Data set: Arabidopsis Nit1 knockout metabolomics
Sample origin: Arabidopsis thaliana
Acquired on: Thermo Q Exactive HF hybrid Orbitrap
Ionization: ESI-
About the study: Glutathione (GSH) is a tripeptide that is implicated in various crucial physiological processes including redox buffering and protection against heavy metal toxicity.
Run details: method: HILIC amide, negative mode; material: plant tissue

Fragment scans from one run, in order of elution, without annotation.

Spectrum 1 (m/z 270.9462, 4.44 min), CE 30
<x>78.918 270.946</x>
<rel>100 3</rel>

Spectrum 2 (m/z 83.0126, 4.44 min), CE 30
<x>54.456 54.579 55.018 60.136 60.995 83.013</x>
<rel>5 6 82 6 6 100</rel>

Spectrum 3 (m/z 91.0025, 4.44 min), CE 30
<x>55.284 57.285</x>
<rel>94 100</rel>

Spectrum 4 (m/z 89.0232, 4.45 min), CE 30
<x>50.047 59.012 60.992 89.023</x>
<rel>4 6 5 100</rel>

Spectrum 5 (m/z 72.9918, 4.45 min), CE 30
<x>72.992 73.028</x>
<rel>100 16</rel>

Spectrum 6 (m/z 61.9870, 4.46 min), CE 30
<x>61.987</x>
<rel>100</rel>

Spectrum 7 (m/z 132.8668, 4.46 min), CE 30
<x>71.013 72.992 75.007 115.002 132.867</x>
<rel>1 5 4 1 100</rel>

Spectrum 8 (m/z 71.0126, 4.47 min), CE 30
<x>53.002 68.997 71.013</x>
<rel>11 3 100</rel>

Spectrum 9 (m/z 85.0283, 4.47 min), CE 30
<x>55.018 57.033 66.278 85.028</x>
<rel>100 79 17 38</rel>

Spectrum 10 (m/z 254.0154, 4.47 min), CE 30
<x>61.987</x>
<rel>100</rel>

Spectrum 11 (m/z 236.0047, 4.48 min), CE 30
<x>61.987 142.998</x>
<rel>100 11</rel>

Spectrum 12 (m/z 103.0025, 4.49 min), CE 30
<x>59.013 103.002</x>
<rel>100 4</rel>

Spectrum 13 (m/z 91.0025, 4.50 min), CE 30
<x>76.047 83.003</x>
<rel>100 93</rel>

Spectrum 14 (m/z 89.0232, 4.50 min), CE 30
<x>57.935 59.013 71.013 89.023</x>
<rel>5 8 5 100</rel>

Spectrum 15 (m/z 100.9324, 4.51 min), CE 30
<x>59.013 73.028 73.995 100.932</x>
<rel>4 14 3 100</rel>

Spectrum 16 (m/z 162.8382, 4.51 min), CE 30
<x>59.013 61.987 71.013 119.049 162.838</x>
<rel>8 47 1 7 100</rel>

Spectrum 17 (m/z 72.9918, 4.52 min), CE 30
<x>56.131 61.420 72.992</x>
<rel>4 4 100</rel>

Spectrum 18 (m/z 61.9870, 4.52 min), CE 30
<x>61.987</x>
<rel>100</rel>

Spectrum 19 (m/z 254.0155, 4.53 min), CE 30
<x>61.987</x>
<rel>100</rel>

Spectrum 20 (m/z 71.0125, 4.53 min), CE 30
<x>53.002 68.997 71.013</x>
<rel>11 4 100</rel>

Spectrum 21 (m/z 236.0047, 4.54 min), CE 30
<x>61.987 142.998</x>
<rel>100 10</rel>

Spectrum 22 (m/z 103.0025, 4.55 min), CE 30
<x>59.013 103.003</x>
<rel>100 5</rel>

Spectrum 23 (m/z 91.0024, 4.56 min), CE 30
<x>54.137 66.015 79.040</x>
<rel>83 78 100</rel>

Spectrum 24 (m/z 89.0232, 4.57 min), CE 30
<x>59.012 61.306 78.147 89.023</x>
<rel>9 4 5 100</rel>

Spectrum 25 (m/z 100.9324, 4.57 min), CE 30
<x>59.012 72.992 73.028 100.932</x>
<rel>4 3 6 100</rel>

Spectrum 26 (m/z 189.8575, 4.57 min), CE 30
<x>61.987 101.951 143.864 161.875 189.857</x>
<rel>17 3 100 44 14</rel>

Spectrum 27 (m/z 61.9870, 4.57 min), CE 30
<x>61.987</x>
<rel>100</rel>

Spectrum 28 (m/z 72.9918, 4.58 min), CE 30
<x>51.803 59.139 59.162 59.784 72.992</x>
<rel>5 5 5 4 100</rel>

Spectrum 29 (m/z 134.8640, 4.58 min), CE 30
<x>134.864 134.894</x>
<rel>100 12</rel>

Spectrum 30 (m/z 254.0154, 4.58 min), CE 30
<x>61.987</x>
<rel>100</rel>

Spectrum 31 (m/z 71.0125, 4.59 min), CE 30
<x>53.002 68.997 71.013</x>
<rel>9 4 100</rel>

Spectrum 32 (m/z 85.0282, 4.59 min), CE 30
<x>50.660 55.018 57.033 58.524 72.475 77.355 85.028</x>
<rel>17 100 41 19 20 18 24</rel>

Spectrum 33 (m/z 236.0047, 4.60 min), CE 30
<x>61.987 142.998</x>
<rel>100 11</rel>

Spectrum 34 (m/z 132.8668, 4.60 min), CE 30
<x>71.012 72.992 75.008 115.003 132.867</x>
<rel>1 4 3 1 100</rel>

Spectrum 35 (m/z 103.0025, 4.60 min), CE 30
<x>59.013 103.002</x>
<rel>100 7</rel>

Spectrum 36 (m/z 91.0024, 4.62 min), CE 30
<x>54.427 88.774</x>
<rel>85 100</rel>

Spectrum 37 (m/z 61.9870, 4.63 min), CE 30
<x>61.987</x>
<rel>100</rel>

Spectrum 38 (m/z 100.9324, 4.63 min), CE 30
<x>57.033 59.013 71.013 73.028 100.933</x>
<rel>4 5 6 12 100</rel>

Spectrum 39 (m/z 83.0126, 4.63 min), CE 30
<x>55.018 71.013 83.013</x>
<rel>69 4 100</rel>

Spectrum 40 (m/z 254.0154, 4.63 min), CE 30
<x>61.987</x>
<rel>100</rel>

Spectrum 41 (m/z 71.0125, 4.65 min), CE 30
<x>53.002 68.997 71.013</x>
<rel>12 3 100</rel>

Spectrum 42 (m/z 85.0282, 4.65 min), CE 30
<x>50.943 53.043 55.018 57.033 85.028</x>
<rel>6 6 100 63 36</rel>

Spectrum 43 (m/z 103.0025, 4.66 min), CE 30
<x>59.013 103.003</x>
<rel>100 6</rel>

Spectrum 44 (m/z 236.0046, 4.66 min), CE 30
<x>61.987 142.998</x>
<rel>100 10</rel>

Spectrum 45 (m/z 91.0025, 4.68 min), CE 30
<x>53.515 72.402</x>
<rel>97 100</rel>

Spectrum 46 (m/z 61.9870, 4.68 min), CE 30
<x>61.987</x>
<rel>100</rel>

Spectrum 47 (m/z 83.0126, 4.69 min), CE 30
<x>52.974 55.018 59.027 71.013 83.013</x>
<rel>2 83 2 4 100</rel>

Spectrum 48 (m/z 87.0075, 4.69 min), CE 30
<x>61.680 62.996 72.992 87.008</x>
<rel>3 3 6 100</rel>

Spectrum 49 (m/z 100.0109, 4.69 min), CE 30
<x>71.012 72.016 72.992 100.011</x>
<rel>20 60 100 4</rel>

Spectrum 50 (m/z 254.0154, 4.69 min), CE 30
<x>61.987</x>
<rel>100</rel>

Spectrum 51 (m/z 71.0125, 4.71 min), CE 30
<x>53.002 68.997 71.013</x>
<rel>11 3 100</rel>

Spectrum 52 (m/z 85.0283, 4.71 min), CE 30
<x>55.018 57.033 71.013 85.028</x>
<rel>100 55 8 33</rel>

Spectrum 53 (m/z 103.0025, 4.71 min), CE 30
<x>59.013 103.003</x>
<rel>100 5</rel>

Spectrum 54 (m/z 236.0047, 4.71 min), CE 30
<x>61.987 142.998</x>
<rel>100 11</rel>

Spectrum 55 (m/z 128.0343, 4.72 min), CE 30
<x>82.029 128.034</x>
<rel>2 100</rel>

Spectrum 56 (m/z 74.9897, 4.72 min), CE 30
<x>60.974 72.974 74.990</x>
<rel>2 2 100</rel>

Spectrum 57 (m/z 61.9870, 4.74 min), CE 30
<x>61.987</x>
<rel>100</rel>

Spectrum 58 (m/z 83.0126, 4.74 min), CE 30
<x>55.018 65.720 68.284 76.168 83.013</x>
<rel>74 3 3 3 100</rel>

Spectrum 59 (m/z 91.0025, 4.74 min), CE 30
<x>50.093 58.335 65.980 70.069</x>
<rel>95 100 100 95</rel>

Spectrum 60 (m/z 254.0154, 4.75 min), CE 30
<x>61.987</x>
<rel>100</rel>

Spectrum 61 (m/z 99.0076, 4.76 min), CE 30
<x>53.002 71.013 99.007</x>
<rel>3 100 11</rel>

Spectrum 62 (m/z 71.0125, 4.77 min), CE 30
<x>53.002 68.997 71.013</x>
<rel>11 4 100</rel>

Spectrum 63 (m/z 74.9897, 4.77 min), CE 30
<x>60.974 72.974 74.990</x>
<rel>2 2 100</rel>
